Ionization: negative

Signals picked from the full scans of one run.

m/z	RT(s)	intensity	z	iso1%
624.146	213	8.0e1	-	-
755.207	214	2.0e2	1	49
455.097	214	4.9e1	-	-
315.032	218	5.7e1	-	-
371.100	221	1.7e2	1	20
521.204	221	1.1e2	-	-
683.256	221	9.2e1	-	-
247.063	222	1.9e2	1	16
137.010	222	5.1e1	-	-
509.107	222	1.0e2	-	-
351.123	224	8.1e1	-	-
223.062	224	2.6e2	1	12
385.119	224	2.1e2	1	25
501.128	224	1.5e2	1	30
838.128	224	9.3e1	-	-
739.210	225	2.3e3	1	34
508.100	225	4.2e2	-	-
1133.321	225	1.2e2	1	61
1085.302	225	1.1e2	-	-
744.088	225	5.0e1	-	-
444.004	226	1.1e2	-	-
371.102	227	1.5e2	1	30
514.169	228	9.8e1	-	-
434.066	228	7.5e1	-	-
551.180	229	2.6e2	1	32
811.304	229	1.0e2	1	46
310.097	229	8.5e1	-	-
389.133	229	5.4e1	-	-
422.069	229	5.3e1	-	-
473.091	230	1.2e2	-	-
875.173	230	6.8e1	-	-
277.076	230	5.3e1	-	-
386.114	230	1.9e3	-	-
205.044	230	1.5e3	-	-
223.057	230	1.4e3	-	-
771.236	230	7.7e2	1	34
247.061	230	7.3e2	-	-
1210.282	230	5.9e2	1	95
871.167	230	4.4e2	1	39
769.227	230	2.4e2	1	45
224.068	230	2.3e2	-	-
795.202	230	1.3e2	1	44
1597.415	230	1.2e2	-	-
248.068	230	1.2e2	-	-
427.109	230	1.0e2	1	24
1158.371	230	1.0e2	-	-
221.084	230	8.8e1	-	-
1181.331	230	8.2e1	-	-
421.097	230	8.1e1	-	-
367.107	230	6.8e1	-	-
861.153	230	5.8e1	-	-
841.204	230	5.5e1	-	-
400.103	230	5.4e1	-	-
793.219	230	5.4e1	-	-
824.154	231	8.1e2	1	51
190.026	231	4.0e2	-	-
206.058	231	2.9e2	-	-
265.075	231	2.5e2	-	-
325.098	231	2.3e2	-	-
164.048	231	2.3e2	-	-
295.084	231	1.3e2	-	-
501.087	231	1.1e2	-	-
388.128	231	7.3e1	-	-
860.138	231	6.1e1	-	-
869.183	231	5.8e1	-	-
400.110	231	5.6e1	-	-
528.042	231	5.4e1	-	-
825.153	231	3.6e2	-	-
531.046	231	2.7e2	1	22
447.055	231	4.9e1	-	-
530.041	232	3.8e2	-	-
431.195	232	1.4e2	-	-
581.195	232	8.2e1	-	-
468.154	233	1.5e2	-	-
477.192	233	1.1e2	-	-
593.160	233	7.9e1	-	-
232.075	233	2.0e2	-	-
233.072	234	1.2e2	-	-
755.219	234	9.8e1	-	-
549.090	234	1.8e2	-	-
510.073	235	6.5e1	-	-
557.026	235	6.4e1	-	-
711.115	235	6.3e1	-	-
548.003	235	5.0e1	-	-
478.058	236	1.9e3	-	-
479.062	236	1.5e3	-	-
509.060	236	3.3e2	1	22
493.063	236	2.6e2	1	27
575.986	236	2.3e2	-	-
861.175	236	2.1e2	1	45
1008.060	236	1.4e2	1	46
475.054	236	6.9e1	-	-
481.064	236	3.9e2	1	21
873.171	236	2.9e2	1	42
525.057	236	8.3e1	1	38
506.123	237	5.8e2	1	28
551.184	238	1.8e2	1	26
455.084	238	5.7e1	-	-
386.118	239	6.5e2	1	24
205.049	239	6.0e2	-	-
223.060	239	5.6e2	-	-
609.149	239	4.7e2	1	31
824.155	239	3.0e2	-	-
247.063	239	2.6e2	-	-
190.027	239	1.4e2	-	-
485.039	239	8.9e1	-	-
164.049	239	8.7e1	-	-
827.164	239	5.6e1	-	-
550.078	239	5.1e1	-	-
519.190	239	3.7e2	1	32
357.138	239	1.0e2	-	-
265.073	239	8.4e1	1	19
209.049	239	7.7e1	-	-
530.039	239	5.5e1	-	-
295.084	239	5.4e1	-	-
681.243	240	3.9e2	1	33
734.157	240	6.9e1	-	-
667.194	241	1.2e2	-	-
431.195	242	4.4e2	1	20
385.190	242	2.6e2	1	28
421.171	242	5.9e1	-	-
352.106	242	1.2e2	-	-
307.089	242	6.9e1	-	-
492.107	242	5.8e1	-	-
650.106	242	5.8e1	-	-
369.084	243	5.6e2	-	-
193.052	243	1.1e2	-	-
505.176	244	5.7e1	-	-
474.111	245	9.4e1	-	-
755.207	247	1.4e2	1	43
551.176	248	4.9e1	-	-
593.158	248	1.4e2	-	-
1341.349	249	9.2e2	1	70
825.252	249	2.6e2	1	40
1395.287	249	6.3e1	-	-
648.165	250	8.4e2	2	69
567.142	250	1.4e2	2	53
657.169	250	1.3e2	2	73
1360.367	250	1.1e2	-	-
1394.255	250	5.1e1	-	-
674.630	250	5.1e1	2	115
460.135	250	3.2e2	1	22
369.085	250	2.5e2	-	-
352.106	251	2.6e2	1	17
533.168	252	5.3e1	1	35
209.046	252	2.5e2	-	-
133.015	252	9.6e1	-	-
225.042	252	7.2e1	-	-
115.005	252	7.1e1	-	-
208.039	252	7.1e1	-	-
164.048	252	6.1e1	-	-
163.042	253	9.8e1	-	-
207.033	253	6.5e1	-	-
149.023	253	6.1e1	-	-
769.214	253	5.7e1	-	-
551.189	253	5.5e1	-	-
389.124	255	6.5e1	-	-
593.149	256	2.5e3	1	31
692.070	256	9.2e1	-	-
915.282	256	1.1e2	1	49
969.215	256	5.3e1	-	-
402.094	257	9.5e1	-	-
322.098	257	6.3e1	-	-
235.120	257	1.9e2	-	-
420.040	257	1.8e2	1	39
696.159	257	1.7e2	-	-
101.026	257	6.8e1	-	-
161.046	257	5.7e1	-	-
667.202	257	5.0e1	-	-
1359.356	258	1.2e2	1	75
581.183	259	6.3e1	-	-
581.196	259	8.1e1	-	-
535.194	260	4.9e1	-	-
518.166	260	6.5e1	-	-
591.172	262	1.2e2	1	36
739.214	262	1.1e2	-	-
753.230	262	7.1e2	1	35
475.176	264	1.5e2	-	-
480.105	264	8.4e1	-	-
402.094	265	8.3e1	-	-
521.207	266	6.0e1	-	-
563.142	268	1.9e2	-	-
813.322	268	1.3e2	1	43
798.329	268	5.2e1	-	-
482.067	270	6.9e2	1	19
358.033	270	7.0e1	-	-
477.046	271	4.3e3	-	-
480.052	271	3.7e3	-	-
446.043	271	1.5e3	-	-
478.061	271	1.4e3	-	-
479.064	271	1.1e3	-	-
447.052	271	1.0e3	-	-
481.064	271	1.0e3	-	-
575.987	271	1.8e2	-	-
958.140	271	1.2e2	-	-
955.153	271	1.0e2	-	-
578.982	271	8.9e1	-	-
956.140	271	6.1e1	-	-
525.058	271	5.3e1	-	-
259.017	271	5.0e1	-	-
464.075	272	1.9e2	1	25
509.060	272	1.8e2	-	-
543.061	272	7.9e1	-	-
510.059	273	6.2e1	-	-
431.193	274	5.4e2	1	26
530.111	274	2.0e2	-	-
753.231	276	1.4e2	1	52
931.255	276	4.9e1	-	-
577.152	277	3.3e3	-	-
578.163	277	1.1e3	1	24
676.078	277	1.7e2	-	-
677.083	277	1.6e2	1	30
795.239	277	7.2e1	-	-
580.178	277	5.7e1	-	-
565.196	280	1.1e2	-	-
522.209	281	5.5e1	-	-
329.142	282	1.4e2	-	-
359.152	282	7.3e1	-	-
454.019	284	1.2e2	-	-
717.276	287	6.9e1	1	42
389.127	288	1.9e2	1	20
341.105	288	8.1e1	-	-
387.171	288	7.0e1	-	-
193.049	289	7.2e1	-	-
753.230	290	1.4e2	1	42
510.199	293	8.8e1	-	-
193.052	293	6.2e1	-	-
505.137	293	1.0e2	-	-
223.039	294	2.4e3	-	-
732.063	294	2.2e3	1	64
208.036	294	5.9e2	-	-
703.114	294	5.4e2	1	34
438.999	294	4.5e2	1	30
701.135	294	3.1e2	-	-
309.103	294	1.1e2	-	-
1072.144	294	1.0e2	-	-
649.178	294	1.0e2	1	32
239.060	294	9.8e1	-	-
147.047	294	8.6e1	-	-
371.066	294	6.4e1	-	-
1057.196	294	6.1e1	-	-
238.052	294	5.0e1	-	-
339.072	294	2.0e3	1	19
679.150	294	1.2e3	1	32
224.065	294	1.0e3	-	-
164.043	294	9.8e2	-	-
179.069	294	4.9e2	1	13
115.003	294	4.6e2	-	-
223.416	294	4.4e2	-	-
223.514	294	2.2e2	-	-
225.063	294	2.0e2	-	-
1073.160	294	1.9e2	1	55
165.054	294	1.8e2	-	-
704.116	294	1.7e2	1	30
711.146	294	1.5e2	1	35
163.040	294	1.3e2	-	-
717.099	294	1.3e2	-	-
728.073	294	1.3e2	1	55
702.126	294	1.3e2	-	-
807.315	294	1.2e2	1	46
737.076	294	1.1e2	1	39
209.046	294	1.1e2	-	-
1019.236	294	1.1e2	-	-
1017.221	294	1.0e2	1	44
207.031	294	7.8e1	-	-
166.066	294	7.4e1	-	-
743.115	294	7.2e1	-	-
1041.181	294	6.6e1	1	60
800.113	294	5.7e1	-	-
1077.160	294	5.3e1	-	-
677.134	295	4.0e3	1	35
427.105	295	7.1e2	1	23
730.058	295	4.7e2	-	-
731.061	295	3.9e2	-	-
517.137	295	3.0e2	1	29
222.055	295	3.0e2	-	-
561.128	295	2.0e2	1	37
149.023	295	1.9e2	1	15
445.118	295	1.7e2	-	-
1071.148	295	1.5e2	1	60
695.153	295	1.2e2	1	35
1070.134	295	1.1e2	-	-
338.068	295	1.1e2	-	-
1466.162	295	4.9e1	-	-
401.128	295	2.4e2	1	24
665.146	295	1.4e2	-	-
178.065	295	9.4e1	-	-
695.145	295	9.1e1	1	45
741.069	295	6.0e1	1	64
699.129	295	5.8e1	1	42
917.246	296	8.9e1	-	-
484.999	296	5.9e1	-	-
577.158	297	5.6e2	1	30
970.148	297	6.2e1	-	-
533.172	298	6.6e1	1	22
970.161	298	5.7e1	-	-
134.020	299	6.7e1	-	-
133.013	299	1.0e3	-	-
679.153	299	2.5e2	-	-
526.008	299	7.4e1	-	-
716.047	299	5.2e1	-	-
463.940	299	5.0e1	-	-
149.026	300	1.2e2	-	-
178.062	300	5.2e1	-	-
494.082	301	7.9e1	-	-
1179.294	301	5.1e1	-	-
389.129	302	5.2e1	-	-
753.229	303	8.0e1	-	-
519.186	304	1.2e2	-	-
357.139	304	1.9e2	1	25
119.051	306	5.9e1	-	-
137.010	306	5.1e1	-	-
207.030	306	9.4e1	-	-
469.211	308	1.6e2	-	-
235.101	311	5.6e1	-	-
577.158	315	3.5e2	1	32
501.164	316	1.0e2	-	-
500.158	316	6.7e1	-	-
463.098	317	7.5e2	-	-
464.092	317	7.4e2	1	18
789.232	317	6.7e1	-	-
462.083	317	3.1e3	-	-
478.088	317	1.0e3	1	20
465.095	317	1.4e2	-	-
561.014	317	1.0e2	-	-
419.138	319	8.5e1	1	36
821.333	320	1.7e2	1	42
235.103	320	5.3e1	-	-
500.158	325	1.2e2	-	-
223.062	325	7.8e1	-	-
591.168	326	2.8e3	1	33
691.100	326	1.4e2	1	35
500.167	326	1.1e2	-	-
690.093	326	1.0e2	-	-
736.099	326	1.4e2	1	44
737.096	327	5.0e1	-	-
757.234	334	6.8e1	-	-
490.093	336	6.1e1	1	25
543.179	342	5.0e1	-	-
775.318	343	6.5e1	-	-
577.160	343	1.4e2	1	30
492.106	343	5.8e1	-	-
775.327	344	7.0e1	1	49
591.168	345	3.0e3	1	30
736.101	345	2.7e2	1	35
223.063	345	1.2e2	-	-
367.105	346	1.4e2	-	-
691.102	347	1.2e2	1	41
807.318	347	5.2e1	1	49
464.109	351	9.3e1	-	-
521.336	354	5.2e1	-	-
519.322	356	5.2e1	-	-
476.069	358	5.0e3	-	-
479.119	358	4.1e2	-	-
998.295	359	1.3e2	1	57
873.269	359	8.6e1	-	-
1483.279	359	6.7e1	-	-
495.112	359	5.1e1	-	-
478.100	359	3.5e3	-	-
477.094	359	3.3e3	-	-
476.766	359	6.9e2	-	-
1006.145	359	4.2e2	1	47
476.626	359	2.9e2	-	-
556.068	359	2.4e2	1	24
248.851	359	6.0e1	-	-
556.073	360	2.3e2	-	-
975.207	360	1.5e2	1	47
1484.278	360	1.2e2	1	81
547.040	360	8.3e1	-	-
1488.280	360	7.4e1	-	-
1022.133	360	5.7e1	-	-
953.231	360	5.5e2	1	46
873.284	360	8.0e1	1	38
969.229	360	6.2e1	-	-
575.031	361	4.1e2	-	-
532.037	361	5.0e1	1	29
492.103	362	1.4e3	-	-
529.032	362	6.8e1	-	-
578.030	362	5.0e1	1	48
428.107	362	4.9e1	-	-
480.108	362	2.1e2	-	-
546.079	362	5.7e1	-	-
493.111	363	3.0e2	-	-
494.108	364	2.8e2	1	22
591.174	371	4.8e2	1	34
519.325	379	7.0e1	-	-
640.120	381	6.8e1	-	-
116.929	401	7.6e1	-	-
116.927	402	8.2e1	-	-
506.117	405	8.5e1	-	-
444.143	407	1.2e2	-	-
116.929	433	9.1e1	-	-
562.104	479	6.5e1	-	-
530.092	537	2.9e2	1	31
115.921	542	5.5e1	-	-
236.109	546	6.2e1	-	-
265.152	685	5.1e1	-	-
116.928	706	1.5e2	-	-
311.172	757	5.3e1	-	-
485.287	771	5.1e1	-	-
